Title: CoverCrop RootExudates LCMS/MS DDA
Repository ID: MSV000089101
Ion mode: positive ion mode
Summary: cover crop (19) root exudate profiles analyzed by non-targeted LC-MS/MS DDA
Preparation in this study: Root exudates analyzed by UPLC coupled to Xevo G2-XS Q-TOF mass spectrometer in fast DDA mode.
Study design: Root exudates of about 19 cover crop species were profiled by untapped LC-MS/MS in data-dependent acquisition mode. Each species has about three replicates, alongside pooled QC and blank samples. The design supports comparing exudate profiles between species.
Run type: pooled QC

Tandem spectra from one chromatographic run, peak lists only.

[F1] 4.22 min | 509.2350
Very strong (50-100%): m/z 146.1057; 192.1615; 197.0236; 207.0708; 272.0785; 305.0946; 329.2254; 339.1032; 353.1631; 373.2301; 382.2018; 492.2274; 492.2968; 494.2376

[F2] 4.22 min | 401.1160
Very strong (50-100%): m/z 225.1148
Strong (15-50%): m/z 112.1119; 121.0920; 124.1201; 133.0859; 149.0287; 159.1163; 201.0919; 202.1175; 203.0997; 217.1099; 267.1216; 309.1366; 320.1922

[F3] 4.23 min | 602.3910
Very strong (50-100%): m/z 100.1135
Strong (15-50%): m/z 133.0855; 173.0282; 503.3191; 541.2541
Medium (4-15%): m/z 129.0980; 265.1581; 347.1733; 350.1449; 439.1911; 502.7530; 522.1945; 574.2653; 587.3343

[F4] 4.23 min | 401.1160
Very strong (50-100%): m/z 103.0826; 112.1140; 133.0820; 163.0508
Strong (15-50%): m/z 103.0739; 133.0927; 151.0531; 203.1616; 225.1057; 287.1379; 297.1295; 320.1459; 326.2051; 361.1039

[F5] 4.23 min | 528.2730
Very strong (50-100%): m/z 118.0873; 154.0524; 166.0956; 198.0712; 249.1681; 263.0367; 313.0267; 414.2143; 489.2309; 492.2621
Strong (15-50%): m/z 95.0846; 186.1317; 191.1079; 254.1469

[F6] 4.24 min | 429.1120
Very strong (50-100%): m/z 179.0340; 215.0938; 255.0853
Strong (15-50%): m/z 112.1138; 127.0721; 127.0802; 133.0932; 157.0477; 157.0582; 215.0592; 219.1335; 325.0891; 393.3229; 412.2225

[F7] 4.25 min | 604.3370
Very strong (50-100%): m/z 133.0830; 133.0911; 587.3361
Strong (15-50%): m/z 89.0600; 89.0660; 99.0428; 111.0474; 155.0698; 173.0831; 177.0545; 177.1206; 302.0664; 305.1574; 524.3567

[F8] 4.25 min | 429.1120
Very strong (50-100%): m/z 157.0496; 179.0305; 179.0404; 215.0533; 255.0832
Strong (15-50%): m/z 112.1175; 127.0825; 133.0917; 215.0876; 255.0946; 358.2469; 371.0949; 393.2747; 412.2136

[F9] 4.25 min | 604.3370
Very strong (50-100%): m/z 133.0854; 155.0722; 587.3301
Strong (15-50%): m/z 131.0742; 177.1156; 261.1329; 283.1801; 305.1608; 306.1638; 587.3604; 588.3378
Medium (4-15%): m/z 89.0587; 219.1265; 221.1429

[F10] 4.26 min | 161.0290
Very strong (50-100%): m/z 65.0409; 89.0399; 90.0472; 103.0524; 103.0595; 118.0404; 118.0483
Strong (15-50%): m/z 65.0345; 75.0267; 77.0405; 90.0405; 105.0754; 115.0560; 133.0633

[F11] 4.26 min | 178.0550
Very strong (50-100%): m/z 133.0656
Strong (15-50%): m/z 103.0548; 118.0420
Medium (4-15%): m/z 77.0393; 79.0586; 90.0430; 90.0485; 105.0668; 105.0735; 105.0779; 115.0527; 119.0489; 161.0630; 161.0723

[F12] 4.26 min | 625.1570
Very strong (50-100%): m/z 361.0901; 379.0994
Strong (15-50%): m/z 287.0733; 589.2960; 607.2858
Medium (4-15%): m/z 193.1296; 244.1250; 244.1543; 261.1559; 314.1481; 352.1842; 362.0855; 380.1034; 607.3196

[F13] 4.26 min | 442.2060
Very strong (50-100%): m/z 273.1242; 360.1536
Strong (15-50%): m/z 139.0793; 207.0665; 229.0545; 333.1506; 343.1346
Medium (4-15%): m/z 112.1192; 189.1335; 276.1935; 283.1109; 323.0873; 361.1519; 389.2528

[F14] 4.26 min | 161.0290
Very strong (50-100%): m/z 90.0462; 118.0422
Strong (15-50%): m/z 65.0396; 77.0396; 79.0537; 89.0385; 103.0568; 115.0533; 133.0635; 133.0704
Medium (4-15%): m/z 79.0638; 91.0537; 101.0409; 121.0306

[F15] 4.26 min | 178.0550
Very strong (50-100%): m/z 133.0662
Strong (15-50%): m/z 77.0388; 79.0537; 90.0468; 103.0527; 103.0602; 105.0684; 118.0389; 118.0477
Medium (4-15%): m/z 89.0383; 91.0564; 105.0763; 134.0615; 161.0636

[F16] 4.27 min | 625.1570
Very strong (50-100%): m/z 361.0887; 379.1072
Strong (15-50%): m/z 155.1264; 167.0291; 244.1273; 287.0688; 607.3228
Medium (4-15%): m/z 287.0843; 302.1274; 362.0973; 362.1101; 379.0840; 424.1498; 515.2279

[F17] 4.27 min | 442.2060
Very strong (50-100%): m/z 149.0226; 207.0655; 229.0476; 360.1583
Strong (15-50%): m/z 112.1145; 166.0506; 201.0537; 207.0750; 256.1572; 265.1057; 333.1483; 343.1276; 360.1798; 361.1566

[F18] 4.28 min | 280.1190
Very strong (50-100%): m/z 120.0815; 212.0703; 220.1352
Strong (15-50%): m/z 105.0719; 133.1034; 174.1254; 174.1346; 202.0524; 212.0805; 238.1449
Medium (4-15%): m/z 119.0738; 159.1033; 175.1368; 224.0758

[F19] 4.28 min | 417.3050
Very strong (50-100%): m/z 364.2888; 381.3120; 399.3230
Strong (15-50%): m/z 346.2769; 363.3017; 382.2928; 382.3167; 400.2329; 400.3148
Medium (4-15%): m/z 72.0837; 155.1059; 365.2877; 400.2940; 400.3312

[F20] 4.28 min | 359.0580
Very strong (50-100%): m/z 149.0253; 166.1227; 184.1327; 185.1366
Strong (15-50%): m/z 155.1339; 167.1268; 204.9773; 259.1826
Medium (4-15%): m/z 142.1244; 168.1413; 197.1411; 208.0722; 255.0730; 278.1440

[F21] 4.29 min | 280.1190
Very strong (50-100%): m/z 120.0787; 120.0856; 212.0692; 220.1331
Strong (15-50%): m/z 133.0992; 133.1054; 167.0743; 174.1266; 175.1311; 199.0856; 211.0685; 220.1433; 238.1437
Medium (4-15%): m/z 213.0797

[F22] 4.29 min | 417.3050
Very strong (50-100%): m/z 363.3016; 364.2851; 365.2920; 381.3085; 382.2967; 399.3200
Strong (15-50%): m/z 95.0879; 255.1739; 265.2215; 346.2710; 364.3037; 381.3246; 400.3075; 400.3305

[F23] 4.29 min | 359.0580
Very strong (50-100%): m/z 149.0251; 184.1302; 185.1367
Strong (15-50%): m/z 142.1262; 143.1264; 150.0297; 166.1236; 167.1277; 184.1395; 204.9833; 208.0714; 211.1091; 259.1724
Medium (4-15%): m/z 168.1329

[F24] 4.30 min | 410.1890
Very strong (50-100%): m/z 126.0572; 392.2058
Strong (15-50%): m/z 208.1354; 340.2322; 374.1953; 392.2327; 393.2034
Medium (4-15%): m/z 72.0816; 144.0651; 204.1126; 221.1273; 358.2430; 393.2221; 393.2744

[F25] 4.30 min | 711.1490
Very strong (50-100%): m/z 429.0481
Strong (15-50%): m/z 430.0497; 487.0928
Medium (4-15%): m/z 352.9940; 430.0700; 488.0918; 694.5120

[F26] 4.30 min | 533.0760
Very strong (50-100%): m/z 204.9820; 352.9974; 429.0498
Strong (15-50%): m/z 309.0301; 371.0110; 411.0480
Medium (4-15%): m/z 207.0641; 232.9769; 305.1565; 353.0174; 354.0013; 357.0211; 412.2203; 430.0541

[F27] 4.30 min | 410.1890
Very strong (50-100%): m/z 392.2083
Strong (15-50%): m/z 126.0571; 374.1973
Medium (4-15%): m/z 149.0248; 208.1311; 218.1180; 244.1556; 269.1622; 340.2264; 357.2607; 358.2406; 375.2675; 393.2088; 393.2809

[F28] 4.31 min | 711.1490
Very strong (50-100%): m/z 429.0528
Strong (15-50%): m/z 430.0530
Medium (4-15%): m/z 352.9992; 487.0916; 488.1053

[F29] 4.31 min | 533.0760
Very strong (50-100%): m/z 204.9812; 353.0002; 429.0498
Strong (15-50%): m/z 309.0291
Medium (4-15%): m/z 205.9843; 232.9725; 305.1513; 309.0442; 354.0007; 357.0346; 371.0050; 411.0390; 430.0481; 430.0617

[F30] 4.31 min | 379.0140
Very strong (50-100%): m/z 149.0251; 229.0897
Strong (15-50%): m/z 166.1331; 204.9837; 207.0597; 211.0763; 247.1017; 256.1922; 258.1932; 287.1343; 362.2008
Medium (4-15%): m/z 102.0619; 211.0886; 280.1074

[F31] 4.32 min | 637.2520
Very strong (50-100%): m/z 328.6610; 346.1453; 364.0826; 383.1797; 514.2392; 555.8123; 583.2734; 601.3063
Strong (15-50%): m/z 190.1286; 354.1738; 456.1690; 505.1772; 576.1228; 620.2954

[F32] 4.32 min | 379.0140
Very strong (50-100%): m/z 149.0254; 229.0858
Strong (15-50%): m/z 98.0761; 114.0581; 167.0850; 196.0755; 207.0683; 211.0816; 231.0781; 246.1310; 261.1115; 315.2117; 321.0863; 321.1034

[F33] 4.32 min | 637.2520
Very strong (50-100%): m/z 89.0562; 153.0691; 412.2544; 458.7343; 535.2179; 632.5668
Strong (15-50%): m/z 287.1314; 381.1689; 390.1929; 440.1544; 504.5602; 569.3406; 613.2449; 619.3309

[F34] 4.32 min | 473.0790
Very strong (50-100%): m/z 357.0199
Strong (15-50%): m/z 395.3079; 415.1111; 456.2676
Medium (4-15%): m/z 114.0993; 149.0224; 181.1076; 220.0928; 284.1730; 299.2137; 360.2749; 374.1495; 427.2728; 435.2865

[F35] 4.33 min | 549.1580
Very strong (50-100%): m/z 329.1586; 373.1476
Medium (4-15%): m/z 276.0852; 329.1779; 330.1567; 374.1548; 505.1886; 506.1986; 531.3080

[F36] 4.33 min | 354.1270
Very strong (50-100%): m/z 190.0573; 208.0601; 336.1448
Strong (15-50%): m/z 108.0477; 109.1081; 112.1110; 155.1363; 190.0460; 226.0721; 226.0792; 236.0638; 308.1504
Medium (4-15%): m/z 72.0854; 337.1543

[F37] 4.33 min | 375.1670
Very strong (50-100%): m/z 204.9810; 261.1311
Strong (15-50%): m/z 149.0242; 167.0417; 353.0007
Medium (4-15%): m/z 133.0010; 149.0334; 160.9971; 167.0316; 191.0735; 262.1357; 345.1847

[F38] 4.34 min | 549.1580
Very strong (50-100%): m/z 373.1487
Strong (15-50%): m/z 329.1570; 330.1646
Medium (4-15%): m/z 161.1418; 218.0939; 333.0901; 374.1342; 374.1478; 375.1599; 481.3031; 505.1879; 531.2028; 531.2689; 532.2715

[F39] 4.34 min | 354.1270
Very strong (50-100%): m/z 190.0514; 208.0613
Strong (15-50%): m/z 226.0726; 254.0675; 336.1460
Medium (4-15%): m/z 108.0423; 180.0664; 190.1264; 191.0592; 202.1481; 209.0682; 308.1534; 337.1559; 337.1699

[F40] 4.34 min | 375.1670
Very strong (50-100%): m/z 204.9843; 261.1329
Strong (15-50%): m/z 167.0351; 204.9765; 352.9987
Medium (4-15%): m/z 149.0222; 149.0319; 262.1373; 345.1907; 352.9860; 375.1716

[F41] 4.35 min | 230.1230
Very strong (50-100%): m/z 133.0532; 148.0755
Strong (15-50%): m/z 117.0591; 131.0501
Medium (4-15%): m/z 105.0600; 116.0556; 118.0665; 120.0806; 121.0631; 124.0396; 130.0752; 149.0775; 168.0807; 215.0946

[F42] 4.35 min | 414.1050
Very strong (50-100%): m/z 250.0380; 278.0364
Strong (15-50%): m/z 100.1126; 112.1202; 149.0218; 204.9841; 265.2318; 296.0479; 351.1109; 396.3234; 397.3132
Medium (4-15%): m/z 149.0291; 178.0527; 378.3108

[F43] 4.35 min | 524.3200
Very strong (50-100%): m/z 169.1340; 197.1296
Strong (15-50%): m/z 116.0699; 213.1670; 312.1930
Medium (4-15%): m/z 73.0836; 170.1434; 185.1686; 192.1683; 198.1354; 228.0607; 248.1712; 305.0610; 310.2141

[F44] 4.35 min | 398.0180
Very strong (50-100%): m/z 357.0198
Strong (15-50%): m/z 149.0220; 298.1007; 316.1173; 358.0357
Medium (4-15%): m/z 169.0952; 177.0640; 207.0624; 209.0399; 252.0587; 267.0826; 311.0073; 313.0255; 316.1286

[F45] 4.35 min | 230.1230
Very strong (50-100%): m/z 133.0529; 148.0771
Strong (15-50%): m/z 117.0569
Medium (4-15%): m/z 105.0575; 116.0500; 116.0567; 117.0626; 121.0650; 130.0661; 131.0466; 131.0568; 149.0784

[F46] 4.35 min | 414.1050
Very strong (50-100%): m/z 114.0921; 250.0350
Strong (15-50%): m/z 100.1122; 149.0252; 250.0477; 265.2320; 278.0292; 283.2305; 296.0421; 362.2649; 378.3198; 396.3089; 396.3287; 397.3190

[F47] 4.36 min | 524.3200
Very strong (50-100%): m/z 169.1335; 169.1408; 197.1364
Strong (15-50%): m/z 116.0688; 116.0756; 127.0459; 197.1265; 213.1600; 248.1684; 310.2115; 319.1721; 340.2137; 396.2368; 506.2526

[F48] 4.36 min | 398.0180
Very strong (50-100%): m/z 357.0163
Strong (15-50%): m/z 116.0759; 149.0266; 196.1390; 204.9817; 269.1299; 290.8065; 298.1139; 305.1540; 311.0195; 316.1341; 357.0357; 357.1181; 380.1338

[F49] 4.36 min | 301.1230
Very strong (50-100%): m/z 171.0442; 171.0528; 286.0491
Strong (15-50%): m/z 79.0566; 91.0530; 107.0874; 119.0136; 161.0604; 161.1150; 173.0576; 204.9804; 204.9931; 220.1323; 240.0426

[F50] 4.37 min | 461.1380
Very strong (50-100%): m/z 179.0332; 229.0677; 287.1115; 357.1234
Strong (15-50%): m/z 208.1367; 269.0997; 269.1105; 287.1229; 357.0185
Medium (4-15%): m/z 134.0435; 171.0668; 193.0455; 403.1273; 461.1319

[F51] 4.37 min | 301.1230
Very strong (50-100%): m/z 161.0584; 171.0429; 220.1330; 259.1225; 286.0564
Strong (15-50%): m/z 121.0972; 128.0673; 149.0249; 171.0517; 176.9687; 183.1609; 245.1069; 259.1102; 260.1240

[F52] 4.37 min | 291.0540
Very strong (50-100%): m/z 174.0580
Strong (15-50%): m/z 109.1010; 137.0679; 149.0881; 160.0761; 176.1481; 181.0639; 181.0759; 191.0933; 192.1016; 193.0222; 208.9968; 215.0284; 291.0540

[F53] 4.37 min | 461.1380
Very strong (50-100%): m/z 229.0676
Strong (15-50%): m/z 149.0263; 149.0976; 171.0693; 174.1549; 179.0342; 269.0998; 269.1115; 287.1163; 357.0293; 357.1186; 403.1248; 444.2638
Medium (4-15%): m/z 226.1488

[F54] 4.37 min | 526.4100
Very strong (50-100%): m/z 248.1685; 283.2548; 325.1229; 353.0000; 509.3989
Strong (15-50%): m/z 204.0728; 244.2017; 250.1244; 326.1277; 398.2587; 413.3524; 414.3654; 483.2414; 492.1394

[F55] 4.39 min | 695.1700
Very strong (50-100%): m/z 413.0733
Strong (15-50%): m/z 355.0312; 414.0810
Medium (4-15%): m/z 337.0193; 337.0304; 356.0309; 414.0655; 415.0768

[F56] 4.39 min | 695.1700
Very strong (50-100%): m/z 413.0758
Strong (15-50%): m/z 355.0306; 414.0746
Medium (4-15%): m/z 181.0655; 289.1338; 326.1442; 373.0417; 393.1404; 397.1670; 414.1068; 431.0880; 620.2110; 633.2257; 651.3835

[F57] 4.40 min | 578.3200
Very strong (50-100%): m/z 103.0397; 133.0872; 177.1176
Strong (15-50%): m/z 89.0634; 131.0758; 163.0995; 177.1083; 229.1591; 235.1209; 355.1175; 357.0373; 479.3948; 547.1686; 561.3050

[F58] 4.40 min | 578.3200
Very strong (50-100%): m/z 133.0868
Strong (15-50%): m/z 84.0517; 89.0576; 89.0646; 103.0388; 128.0760; 147.0677; 170.0663; 177.1158; 417.3292; 430.1726; 560.3574; 578.3163
Medium (4-15%): m/z 390.2159

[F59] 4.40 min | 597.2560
Very strong (50-100%): m/z 463.2132; 580.4041
Strong (15-50%): m/z 114.0890; 173.1396; 309.1721; 336.2169; 337.2132; 354.2236; 354.2430; 539.2852; 563.3716; 579.2792; 580.4236; 581.3859

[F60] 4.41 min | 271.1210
Very strong (50-100%): m/z 98.9904; 125.0971; 129.0765; 145.0804; 148.0898; 149.0301; 170.0379; 187.1529; 189.0684; 211.1505; 213.0723; 214.1249; 230.1450; 253.1311

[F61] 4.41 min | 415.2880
Very strong (50-100%): m/z 227.0615
Strong (15-50%): m/z 156.1115; 209.0503; 271.2025; 272.1914; 289.2169; 379.2885; 380.2851
Medium (4-15%): m/z 127.0412; 133.0846; 200.0032; 379.3078; 397.3025; 397.3204

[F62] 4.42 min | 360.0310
Very strong (50-100%): m/z 149.0246
Strong (15-50%): m/z 121.0324; 204.9815; 204.9917; 303.1735
Medium (4-15%): m/z 94.0693; 154.9618; 204.9709; 205.9863; 207.0636; 213.0068; 249.1321; 289.1743; 319.1517

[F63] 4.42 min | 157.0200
Very strong (50-100%): m/z 111.0445
Strong (15-50%): m/z 85.0317; 111.0374; 115.0556; 127.0547; 128.0532; 128.0615; 128.0688; 129.0709; 143.0736
Medium (4-15%): m/z 83.0431; 112.0468; 116.0484; 116.0666

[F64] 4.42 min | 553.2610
Very strong (50-100%): m/z 149.0241; 152.1162; 169.0471; 207.0619; 207.0723; 249.0447; 289.1259; 311.1827; 313.0897; 379.0946; 420.1315; 523.1357; 535.2352; 536.3203

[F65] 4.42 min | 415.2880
Very strong (50-100%): m/z 227.0602
Strong (15-50%): m/z 209.0492
Medium (4-15%): m/z 89.0673; 133.0869; 135.0819; 228.0628; 271.1955; 272.1835; 272.1991; 289.2125; 300.1284; 362.2731; 379.2953; 397.3030

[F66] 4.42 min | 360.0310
Very strong (50-100%): m/z 149.0202; 149.0289; 154.9647; 154.9754; 204.9774; 213.0100; 303.1747; 303.1905; 319.2370
Strong (15-50%): m/z 150.0270; 157.0591; 215.0028; 273.1725; 278.1438

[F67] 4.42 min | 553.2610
Very strong (50-100%): m/z 169.0538; 296.6748; 362.1016; 419.1301; 420.1377
Strong (15-50%): m/z 122.0651; 141.0519; 157.1390; 169.0397; 185.0502; 341.1426; 365.0758; 406.7316; 523.1353

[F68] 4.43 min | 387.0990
Very strong (50-100%): m/z 229.0691
Strong (15-50%): m/z 217.1046
Medium (4-15%): m/z 159.0657; 175.1255; 217.1182

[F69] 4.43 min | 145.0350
Very strong (50-100%): m/z 115.0561; 127.0544
Strong (15-50%): m/z 91.0551
Medium (4-15%): m/z 77.0397; 91.0606; 92.0610; 101.0384; 116.0607; 116.0682; 117.0721; 128.0548; 128.0642; 129.0671; 130.0659

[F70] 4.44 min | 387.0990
Very strong (50-100%): m/z 229.0687
Medium (4-15%): m/z 159.0616; 230.0742

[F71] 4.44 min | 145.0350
Very strong (50-100%): m/z 115.0564
Strong (15-50%): m/z 91.0526; 127.0531; 127.0611; 128.0649; 129.0745; 130.0643
Medium (4-15%): m/z 77.0419; 91.0584; 105.0742; 117.0704; 128.0504; 128.0574; 131.0787

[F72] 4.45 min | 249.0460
Very strong (50-100%): m/z 105.0343; 131.0519; 159.0452
Strong (15-50%): m/z 128.0637; 129.0656; 129.0716; 141.0663; 141.0737; 157.0637; 185.0603
Medium (4-15%): m/z 103.0554; 117.0708; 158.0654; 160.0507

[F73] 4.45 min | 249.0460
Very strong (50-100%): m/z 131.0493; 159.0444
Strong (15-50%): m/z 105.0299; 105.0358; 129.0718; 141.0718; 157.0655; 189.0959; 205.1222
Medium (4-15%): m/z 105.0441; 117.0681; 128.0648; 185.0613; 185.0767

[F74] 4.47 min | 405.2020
Very strong (50-100%): m/z 114.0947; 150.0294; 208.1277; 223.0766; 229.0817; 280.1800; 289.0914; 324.1722; 359.0455; 379.1839; 387.2364; 387.2682; 388.2841
Strong (15-50%): m/z 277.2418

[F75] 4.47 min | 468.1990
Very strong (50-100%): m/z 432.2016; 450.2168
Strong (15-50%): m/z 126.0554; 207.0654; 208.1324; 433.2108; 451.2167
Medium (4-15%): m/z 108.0501; 207.0744; 232.1512; 308.8146; 451.1952; 451.2321; 451.3355

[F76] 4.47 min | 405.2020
Very strong (50-100%): m/z 112.1171; 126.0531; 137.0627; 144.0839; 153.1028; 158.9948; 164.1496; 189.0574; 210.1470; 220.1804; 262.1389; 276.7332; 387.2303
Strong (15-50%): m/z 343.2020

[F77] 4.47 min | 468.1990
Very strong (50-100%): m/z 126.0565; 208.1350; 432.2042; 450.2033; 450.2238
Strong (15-50%): m/z 108.0430; 207.0645; 430.0674; 433.2010; 450.2817; 451.2161
Medium (4-15%): m/z 169.0879; 425.2227; 432.3093

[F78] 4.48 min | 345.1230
Very strong (50-100%): m/z 229.0686
Medium (4-15%): m/z 283.0421

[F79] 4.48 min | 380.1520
Very strong (50-100%): m/z 98.0748
Strong (15-50%): m/z 98.0695; 207.0635
Medium (4-15%): m/z 112.1180; 170.1295; 199.0318; 223.0770; 265.1059; 276.1740; 285.0708; 334.1079; 362.2282; 362.2435; 380.1540

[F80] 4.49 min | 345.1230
Very strong (50-100%): m/z 229.0693
Strong (15-50%): m/z 112.1156
Medium (4-15%): m/z 162.0725; 172.1303; 175.1502; 190.0842; 208.1360; 229.1187; 230.0718; 234.0507; 279.2180; 289.1371; 310.2169; 327.1404

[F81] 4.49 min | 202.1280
Very strong (50-100%): m/z 174.1258; 174.1326; 187.1378
Strong (15-50%): m/z 117.0820; 119.0902; 131.0866; 144.0768; 159.0865; 161.1145; 172.1117; 175.1258; 200.1338
Medium (4-15%): m/z 155.9978; 157.0938

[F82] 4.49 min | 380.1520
Very strong (50-100%): m/z 98.0688; 98.0771
Strong (15-50%): m/z 112.1106; 121.0378; 149.0287; 161.0587; 207.0699; 265.1088; 270.1831; 281.1024; 281.1674; 323.1478; 362.2299; 363.1884

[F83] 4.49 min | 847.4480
Very strong (50-100%): m/z 847.4503
Weak (0-4%): m/z 341.1865; 664.1662; 833.8441; 833.9156

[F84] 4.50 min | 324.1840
Very strong (50-100%): m/z 264.1989; 306.2064
Strong (15-50%): m/z 136.0726; 136.0784; 165.1178; 166.0583; 179.1146; 179.1382; 242.0788; 244.0988; 262.2110; 288.1937
Medium (4-15%): m/z 265.2245; 307.2090

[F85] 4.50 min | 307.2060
Very strong (50-100%): m/z 125.0725; 225.1601
Strong (15-50%): m/z 89.0634; 110.0616; 113.1193; 143.0789; 143.0865; 144.0918; 162.1348; 191.1350
Medium (4-15%): m/z 100.1141; 139.0740; 196.1412; 226.1621

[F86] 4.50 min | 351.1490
Very strong (50-100%): m/z 311.1875
Medium (4-15%): m/z 91.0567; 125.1052; 149.0282; 162.0576; 215.0739; 269.1589; 270.1189; 275.1681; 289.1427; 306.2056; 333.1620; 334.2375; 351.1454

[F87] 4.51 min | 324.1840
Very strong (50-100%): m/z 264.1953; 306.2030
Strong (15-50%): m/z 128.0594; 198.1002; 224.0694; 236.1211; 242.0858; 260.2002; 288.1915; 289.2094
Medium (4-15%): m/z 204.1452; 220.0260; 278.2113; 307.2094

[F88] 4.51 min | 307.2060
Very strong (50-100%): m/z 225.1596
Strong (15-50%): m/z 107.0862; 125.0687; 133.0908; 143.0795; 143.0852; 169.0052; 196.1330; 226.1609; 229.0947; 290.2107
Medium (4-15%): m/z 105.0388; 129.0717; 220.1390

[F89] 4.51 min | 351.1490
Very strong (50-100%): m/z 311.1898
Strong (15-50%): m/z 95.0514; 112.1187; 113.0690; 126.0935; 149.0970; 225.1125; 248.1928; 293.1810; 307.1529; 315.1579; 333.2194
Medium (4-15%): m/z 207.0979; 277.1034

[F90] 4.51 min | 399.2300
Very strong (50-100%): m/z 133.0913; 318.1022; 341.1534; 381.1933
Strong (15-50%): m/z 81.0674; 89.0627; 99.0800; 99.0871; 112.1168; 211.0419; 217.1012; 270.0798; 311.0884; 341.1675

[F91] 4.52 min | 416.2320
Very strong (50-100%): m/z 156.0975; 156.1060
Strong (15-50%): m/z 99.0814; 149.0236; 157.1049; 243.1596; 364.2825; 381.3103; 399.1988; 399.3192
Medium (4-15%): m/z 214.1388; 296.2212; 317.1451; 416.2259
